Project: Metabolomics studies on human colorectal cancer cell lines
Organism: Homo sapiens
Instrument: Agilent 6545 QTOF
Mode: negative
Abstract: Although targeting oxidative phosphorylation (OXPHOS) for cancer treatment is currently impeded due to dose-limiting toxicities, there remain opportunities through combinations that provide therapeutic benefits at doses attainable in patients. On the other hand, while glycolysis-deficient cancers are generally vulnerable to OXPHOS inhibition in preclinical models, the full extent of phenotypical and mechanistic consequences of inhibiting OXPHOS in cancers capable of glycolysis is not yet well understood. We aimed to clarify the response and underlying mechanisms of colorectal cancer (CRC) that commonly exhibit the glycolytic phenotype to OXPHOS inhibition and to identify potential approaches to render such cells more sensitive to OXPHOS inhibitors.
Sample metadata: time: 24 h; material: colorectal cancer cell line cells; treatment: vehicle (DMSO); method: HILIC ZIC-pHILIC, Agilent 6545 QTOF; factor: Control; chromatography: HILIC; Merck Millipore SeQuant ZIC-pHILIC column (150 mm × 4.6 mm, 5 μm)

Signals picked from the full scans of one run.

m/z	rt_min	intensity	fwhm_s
342.047	2.08	9.7e3	3
725.610	2.08	8.5e3	3
449.063	2.08	6.7e3	8
147.009	2.08	6.2e3	4
371.015	2.08	4.1e3	3
572.088	2.08	3.4e3	7
224.020	2.10	1.0e4	11
599.599	2.10	1.0e4	5
374.107	2.10	9.3e3	6
325.046	2.10	8.9e3	5
653.081	2.10	8.8e3	10
853.173	2.10	8.7e3	6
138.033	2.10	8.6e3	6
206.010	2.10	8.5e3	7
282.042	2.10	8.1e3	6
669.113	2.10	8.1e3	6
525.576	2.10	7.2e3	6
405.073	2.10	7.2e3	6
816.158	2.10	6.4e3	7
688.116	2.10	6.0e3	7
294.538	2.10	5.5e3	3
206.027	2.10	5.2e3	8
426.578	2.10	5.1e3	9
483.405	2.10	4.6e3	6
139.019	2.10	4.4e3	3
467.072	2.10	4.4e3	5
611.421	2.10	4.0e3	4
1007.001	2.10	3.7e3	22
295.039	2.10	3.6e3	7
630.115	2.10	3.5e3	5
300.052	2.10	3.5e3	6
467.097	2.10	2.9e3	5
121.043	2.10	2.7e3	18
118.030	2.10	2.6e3	10
312.053	2.10	2.5e3	5
66.020	2.10	2.4e3	20
233.039	2.11	6.7e3	17
376.031	2.11	6.0e3	9
472.060	2.11	5.8e3	6
224.038	2.11	5.5e3	11
538.114	2.11	5.0e3	5
317.035	2.11	4.8e3	5
343.056	2.11	4.3e3	9
483.759	2.11	4.3e3	9
298.056	2.11	4.3e3	7
325.068	2.11	3.8e3	10
525.082	2.11	2.1e3	6
225.005	2.12	7.5e3	5
484.071	2.12	4.6e3	5
394.997	2.12	3.8e3	6
457.088	2.12	2.8e3	12
326.552	2.12	2.6e3	5
208.025	2.13	8.4e3	16
457.070	2.13	4.2e3	11
334.546	2.13	4.1e3	7
508.582	2.13	4.0e3	6
158.009	2.13	3.3e3	11
240.015	2.13	2.1e3	14
268.009	2.14	7.9e3	16
268.029	2.14	4.1e3	14
245.004	2.14	2.9e3	47
386.072	2.14	2.9e3	8
526.118	2.15	3.1e3	8
239.158	2.15	2.3e3	37
94.005	2.15	2.3e3	32
344.999	2.16	3.0e3	44
147.043	2.16	2.0e3	6
456.079	2.17	2.5e3	16
392.118	2.17	2.1e3	5
471.724	2.19	2.3e3	14
360.035	2.19	2.1e3	9
88.988	2.20	2.6e3	18
294.982	2.21	4.2e3	12
209.009	2.22	3.0e3	32
562.899	2.23	2.9e3	9
198.955	2.25	2.0e3	6
405.077	2.28	2.1e3	5
560.900	2.32	5.7e3	14
352.097	2.32	3.7e3	9
250.977	2.33	2.7e3	30
225.021	2.33	2.5e3	4
807.990	2.34	3.1e3	72
225.004	2.34	2.8e3	6
562.873	2.36	5.9e3	70
471.966	2.36	4.6e3	7
498.978	2.37	2.9e3	8
294.984	2.38	3.6e3	11
225.013	2.38	2.3e3	11
347.103	2.39	3.6e3	30
235.025	2.43	2.9e3	14
581.958	2.43	2.2e3	60
394.997	2.45	3.3e3	16
231.005	2.46	4.2e3	28
135.971	2.47	6.4e3	60
234.987	2.47	2.6e3	45
594.988	2.48	2.2e3	12
451.102	2.48	2.1e3	7
218.014	2.49	3.4e3	26
207.994	2.50	3.2e3	54
219.011	2.51	5.2e3	47
295.002	2.54	2.6e3	12
247.458	2.55	4.3e3	7
471.965	2.56	4.6e3	9
281.003	2.58	2.9e3	49
188.939	2.58	2.7e3	44
164.003	2.60	2.5e3	45
693.971	2.60	2.2e3	65
87.007	2.61	8.6e3	49
352.098	2.61	5.8e3	13
174.024	2.63	3.1e3	45
326.051	2.63	2.8e3	32
132.923	2.64	2.6e3	63
218.015	2.65	4.2e3	24
394.997	2.65	3.1e3	5
217.000	2.65	2.4e3	37
416.111	2.66	4.6e3	22
342.047	2.67	2.8e3	10
104.021	2.68	2.2e3	36
169.099	2.69	2.1e3	20
247.463	2.73	4.2e3	16
498.953	2.75	7.0e3	49
828.990	2.75	3.0e3	72
245.917	2.75	2.6e3	54
353.079	2.76	2.9e3	41
471.942	2.77	9.5e3	51
603.987	2.78	2.8e3	7
209.008	2.78	2.5e3	18
560.900	2.81	6.5e3	18
87.018	2.81	4.6e3	50
164.984	2.82	7.9e3	51
175.020	2.82	3.5e3	46
295.003	2.83	2.2e3	6
469.945	2.84	2.9e3	68
129.021	2.85	3.0e3	45
130.031	2.86	5.3e3	47
250.977	2.86	2.9e3	29
165.000	2.87	4.0e3	36
122.968	2.87	3.4e3	51
352.097	2.88	5.2e3	5
130.017	2.90	9.6e3	44
498.978	2.91	3.6e3	10
603.985	2.91	2.9e3	8
217.997	2.92	7.3e3	45
938.004	2.92	3.2e3	68
105.017	2.92	3.1e3	43
131.028	2.93	6.2e3	48
444.996	2.93	3.3e3	7
218.993	2.94	9.9e3	45
166.054	2.94	4.3e3	53
163.988	2.95	4.4e3	51
208.991	2.95	4.3e3	57
60.994	2.95	2.2e3	28
560.900	2.96	5.6e3	9
115.921	2.98	2.5e3	59
86.011	2.99	9.6e3	55
112.015	3.01	3.0e3	71
235.024	3.01	2.4e3	7
126.905	3.02	6.2e3	42
247.458	3.02	4.8e3	14
126.919	3.02	3.5e3	26
135.985	3.02	3.0e3	62
373.104	3.02	2.9e3	24
111.001	3.02	2.8e3	37
128.022	3.03	8.9e3	53
120.053	3.03	6.0e3	20
128.035	3.03	4.6e3	57
416.112	3.03	2.9e3	13
191.017	3.03	2.6e3	35
444.995	3.05	3.7e3	10
188.035	3.07	2.7e3	49
394.998	3.08	3.5e3	22
904.616	3.08	2.8e3	13
339.924	3.09	3.2e3	5
994.933	3.09	2.3e3	16
113.060	3.09	2.2e3	13
832.514	3.10	5.1e3	7
906.629	3.10	3.5e3	21
99.045	3.10	2.1e3	10
418.098	3.11	5.8e3	3
795.515	3.11	3.6e3	5
785.513	3.12	2.3e3	5
894.942	3.13	3.4e3	116
1171.978	3.13	2.1e3	66
685.963	3.14	2.1e3	7
535.282	3.16	2.4e3	19
340.201	3.16	2.1e3	8
489.301	3.17	4.6e3	25
644.959	3.18	5.7e3	111
490.279	3.18	3.3e3	20
223.188	3.18	2.7e3	19
879.584	3.18	2.3e3	5
779.517	3.19	9.6e3	11
713.994	3.19	4.3e3	28
475.288	3.19	4.0e3	20
394.996	3.19	3.7e3	29
671.493	3.19	3.7e3	11
699.977	3.20	4.9e3	22
475.311	3.20	2.3e3	9
705.479	3.20	2.3e3	11
439.377	3.20	2.1e3	13
779.536	3.21	7.5e3	3
700.007	3.21	2.6e3	9
309.242	3.21	2.2e3	4
759.512	3.22	3.8e3	16
712.986	3.22	3.5e3	20
66.020	3.22	2.4e3	26
411.346	3.22	2.1e3	11
745.497	3.23	9.2e3	22
489.276	3.23	9.1e3	18
713.497	3.23	6.3e3	13
771.512	3.23	3.7e3	18
1175.769	3.23	2.5e3	16
725.992	3.23	2.2e3	9
474.308	3.25	8.3e3	7
1191.765	3.25	4.4e3	23
395.243	3.25	4.1e3	36
675.493	3.25	2.7e3	29
706.484	3.25	2.5e3	18
918.604	3.25	2.2e3	15
719.482	3.26	4.6e3	28
877.573	3.26	4.2e3	14
901.575	3.26	3.8e3	24
444.995	3.26	3.5e3	4
937.575	3.26	2.7e3	18
944.938	3.26	2.4e3	37
692.462	3.26	2.3e3	9
799.542	3.26	2.2e3	14
875.557	3.27	7.0e3	6
831.499	3.27	6.9e3	29
285.221	3.27	4.0e3	41
647.463	3.27	3.4e3	30
797.540	3.27	3.2e3	33
685.486	3.27	2.4e3	3
309.299	3.27	2.2e3	3
809.515	3.28	7.6e3	16
832.504	3.28	7.6e3	16
635.477	3.28	5.3e3	29
809.545	3.28	4.9e3	5
437.257	3.28	2.6e3	18
495.270	3.28	2.5e3	16
393.769	3.28	2.3e3	11
805.549	3.29	6.4e3	4
852.571	3.29	6.1e3	37
784.512	3.29	6.1e3	43
621.599	3.29	6.0e3	32
563.503	3.29	5.5e3	39
737.489	3.29	3.8e3	10
851.583	3.29	3.7e3	15
383.351	3.29	3.5e3	28
882.610	3.29	3.1e3	18
731.535	3.29	2.9e3	7
890.671	3.29	2.9e3	22
782.496	3.29	2.9e3	16
759.561	3.29	2.7e3	6
703.522	3.29	2.2e3	8
340.225	3.29	2.2e3	6
564.545	3.30	8.5e3	30
800.552	3.30	6.9e3	32
698.499	3.30	6.8e3	22
712.484	3.30	5.6e3	21
522.516	3.30	4.4e3	29
592.577	3.30	4.0e3	32
829.574	3.30	3.5e3	52
544.989	3.30	3.3e3	11
635.506	3.30	3.0e3	8
674.632	3.30	2.9e3	26
900.597	3.30	2.8e3	17
700.005	3.30	2.7e3	4
580.509	3.30	2.3e3	11
328.255	3.30	2.3e3	6
904.601	3.30	2.3e3	3
808.653	3.30	2.2e3	5
830.588	3.31	8.6e3	40
702.528	3.31	5.5e3	45
591.579	3.31	4.6e3	34
880.595	3.31	4.2e3	38
664.621	3.31	3.7e3	30
621.626	3.31	3.3e3	7
632.626	3.31	3.3e3	26
732.488	3.31	3.3e3	20
920.601	3.31	3.1e3	22
733.504	3.31	3.0e3	28
591.611	3.31	2.8e3	31
784.616	3.31	2.6e3	7
543.440	3.31	2.3e3	5
808.546	3.32	9.8e3	9
253.216	3.32	9.8e3	39
671.463	3.32	6.9e3	38
854.583	3.32	6.5e3	39
421.225	3.32	6.4e3	45
672.487	3.32	5.6e3	40
756.577	3.32	5.4e3	44
878.596	3.32	5.3e3	38
645.449	3.32	4.6e3	39
877.625	3.32	4.5e3	5
632.594	3.32	3.9e3	28
421.250	3.32	3.7e3	55
686.498	3.32	2.8e3	6
533.385	3.32	2.8e3	20
922.613	3.32	2.7e3	24
695.466	3.32	2.2e3	16
727.540	3.34	8.2e3	37
659.506	3.34	6.3e3	35
758.498	3.34	5.5e3	39
618.580	3.34	4.9e3	30
622.608	3.34	4.7e3	32
858.614	3.34	4.4e3	37
824.558	3.34	4.1e3	17
737.514	3.34	4.0e3	30
618.608	3.34	3.1e3	20
853.571	3.34	3.1e3	32
638.605	3.34	2.6e3	26
901.619	3.34	2.6e3	9
530.489	3.34	2.4e3	10
606.613	3.34	2.2e3	9
339.222	3.35	9.4e3	47
873.581	3.35	8.1e3	4
828.573	3.35	6.5e3	39
739.511	3.35	6.2e3	34
508.471	3.35	5.8e3	31
713.490	3.35	5.7e3	3
754.562	3.35	4.1e3	37
644.596	3.35	3.8e3	30
550.517	3.35	2.9e3	23
280.263	3.35	2.8e3	7
687.511	3.35	2.6e3	21
672.610	3.35	2.6e3	27
433.138	3.35	2.4e3	20
662.631	3.35	2.4e3	5
580.512	3.35	2.3e3	22
783.587	3.35	2.3e3	7
770.566	3.36	9.9e3	35
841.539	3.36	9.8e3	34
130.993	3.36	8.2e3	74
725.520	3.36	6.9e3	41
770.597	3.36	6.3e3	11
297.173	3.36	5.6e3	8
131.008	3.36	5.3e3	69
826.556	3.36	5.0e3	43
522.485	3.36	4.7e3	31
419.253	3.36	4.6e3	45
782.645	3.36	4.4e3	37
591.584	3.36	4.3e3	14
311.294	3.36	3.6e3	33
508.497	3.36	3.4e3	30
801.657	3.36	2.3e3	14
908.635	3.36	2.2e3	20
534.488	3.37	9.3e3	30
856.595	3.37	5.4e3	28
712.518	3.37	4.6e3	16
495.243	3.37	4.0e3	32
785.519	3.37	3.4e3	47
666.635	3.37	3.4e3	35
731.540	3.37	3.2e3	33
554.513	3.37	3.1e3	25
759.563	3.37	2.9e3	7
339.325	3.37	2.9e3	32
879.568	3.37	2.5e3	5
685.492	3.37	2.4e3	16
754.604	3.37	2.4e3	13
696.485	3.37	2.3e3	18
599.500	3.38	9.8e3	57
265.147	3.38	9.5e3	34
824.657	3.38	6.7e3	37
741.530	3.38	6.0e3	35
734.505	3.38	5.0e3	37
812.659	3.38	4.9e3	38
530.463	3.38	4.7e3	27
636.619	3.38	2.4e3	16
395.268	3.38	2.2e3	7
620.625	3.39	7.1e3	5
634.611	3.39	6.3e3	29
284.287	3.39	4.6e3	32
799.645	3.39	4.6e3	30
634.641	3.39	4.0e3	29
601.512	3.39	2.9e3	51
555.297	3.39	2.6e3	10
891.673	3.39	2.3e3	11
194.988	3.40	9.1e3	86
809.510	3.40	6.3e3	7
809.551	3.40	4.5e3	6
810.673	3.40	3.5e3	39
247.462	3.40	3.3e3	5
370.328	3.40	2.7e3	5
254.220	3.40	2.3e3	7
509.474	3.40	2.2e3	13
719.525	3.40	2.1e3	7
758.565	3.41	4.9e3	40
305.247	3.41	4.9e3	37
697.483	3.41	3.8e3	35
561.502	3.41	3.8e3	38
757.580	3.41	3.4e3	32
660.509	3.41	2.6e3	20
617.499	3.41	2.2e3	8
297.153	3.43	9.9e3	34
327.253	3.43	8.4e3	37
780.558	3.43	8.3e3	50
736.512	3.43	7.9e3	49
860.594	3.43	7.6e3	13
329.248	3.43	6.6e3	27
